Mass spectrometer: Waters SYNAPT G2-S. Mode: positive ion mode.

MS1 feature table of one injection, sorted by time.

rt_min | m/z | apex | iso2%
4.73 | 984.237 | 5.2e2 | -
4.73 | 1097.275 | 5.1e2 | -
4.73 | 1055.260 | 4.9e2 | -
4.74 | 281.144 | 4.4e2 | -
4.74 | 762.186 | 6.0e2 | -
4.77 | 195.155 | 5.4e2 | -
4.77 | 950.248 | 4.4e2 | -
4.77 | 429.103 | 4.2e2 | -
4.77 | 469.165 | 3.8e2 | -
4.77 | 1171.287 | 3.8e2 | -
4.77 | 237.056 | 7.5e2 | -
4.77 | 1057.257 | 6.0e2 | -
4.77 | 361.084 | 4.6e2 | -
4.77 | 949.229 | 4.4e2 | -
4.78 | 337.088 | 7.4e2 | -
4.78 | 1096.279 | 6.7e2 | -
4.78 | 910.213 | 5.1e2 | -
4.78 | 761.172 | 4.6e2 | -
4.80 | 1128.264 | 6.6e2 | -
4.80 | 984.228 | 5.8e2 | -
4.80 | 799.217 | 4.5e2 | -
4.81 | 1054.257 | 6.4e2 | -
4.81 | 1131.250 | 4.0e2 | -
4.84 | 279.127 | 4.2e2 | -
4.86 | 252.029 | 5.2e2 | -
4.86 | 1022.271 | 4.6e2 | -
4.86 | 411.096 | 3.9e2 | -
4.88 | 950.240 | 5.7e2 | -
4.88 | 800.218 | 5.0e2 | -
4.89 | 313.028 | 3.9e2 | -
4.89 | 1097.268 | 5.1e2 | -
4.89 | 1056.260 | 4.9e2 | -
4.89 | 487.487 | 4.7e2 | -
4.89 | 710.174 | 4.3e2 | -
4.89 | 102.091 | 4.0e2 | -
4.89 | 170.124 | 4.0e2 | -
4.91 | 1170.287 | 5.3e2 | -
4.91 | 949.226 | 4.3e2 | -
4.91 | 252.024 | 3.7e2 | -
4.91 | 949.254 | 5.0e2 | -
4.91 | 836.195 | 5.0e2 | -
4.91 | 221.078 | 3.9e2 | -
4.92 | 613.156 | 6.6e2 | -
4.92 | 236.988 | 4.4e2 | -
4.93 | 230.100 | 6.9e2 | -
4.93 | 459.461 | 4.6e2 | -
4.93 | 515.523 | 4.6e2 | -
4.94 | 133.029 | 8.2e2 | -
4.94 | 313.030 | 4.7e2 | -
4.94 | 163.039 | 8.3e2 | -
4.94 | 253.025 | 5.7e2 | -
4.94 | 334.327 | 7.4e2 | -
4.94 | 550.602 | 4.5e2 | -
4.95 | 281.143 | 6.3e2 | -
4.95 | 262.055 | 6.1e2 | -
4.95 | 252.030 | 5.4e2 | -
4.95 | 1097.282 | 5.0e2 | -
4.95 | 1171.281 | 4.4e2 | -
4.95 | 800.219 | 4.0e2 | -
4.95 | 1132.259 | 3.9e2 | -
4.95 | 337.084 | 6.5e2 | -
4.95 | 801.206 | 5.5e2 | -
4.95 | 1024.253 | 5.1e2 | -
4.95 | 219.007 | 4.6e2 | -
4.95 | 1098.272 | 5.1e2 | -
4.95 | 463.086 | 4.6e2 | -
4.95 | 212.089 | 4.5e2 | -
4.96 | 1128.267 | 6.4e2 | -
4.96 | 980.245 | 6.3e2 | -
4.96 | 429.105 | 4.6e2 | -
4.96 | 1058.244 | 4.3e2 | -
4.96 | 1023.255 | 8.2e2 | -
4.97 | 250.069 | 6.3e2 | -
4.97 | 1021.267 | 4.8e2 | -
4.97 | 762.175 | 4.7e2 | -
4.98 | 800.210 | 6.3e2 | -
4.98 | 1130.259 | 7.5e2 | -
4.98 | 1095.272 | 5.9e2 | -
4.98 | 442.163 | 4.0e2 | -
4.98 | 279.130 | 3.9e2 | -
4.98 | 1169.301 | 3.9e2 | -
4.98 | 836.194 | 4.9e2 | -
4.99 | 550.607 | 4.0e2 | -
5.00 | 253.027 | 5.1e2 | -
5.00 | 132.015 | 4.5e2 | -
5.00 | 947.225 | 4.3e2 | -
5.03 | 981.248 | 4.1e2 | -
5.07 | 459.457 | 6.9e2 | -
5.07 | 910.209 | 4.8e2 | -
5.08 | 949.250 | 4.6e2 | -
5.08 | 262.054 | 6.5e2 | -
5.08 | 984.221 | 5.1e2 | -
5.08 | 442.160 | 5.1e2 | -
5.08 | 1169.284 | 5.0e2 | -
5.08 | 427.069 | 4.5e2 | -
5.08 | 1130.268 | 4.2e2 | -
5.10 | 801.211 | 4.2e2 | -
5.11 | 350.100 | 4.0e2 | -
5.12 | 1097.277 | 5.6e2 | -
5.12 | 1172.284 | 5.2e2 | -
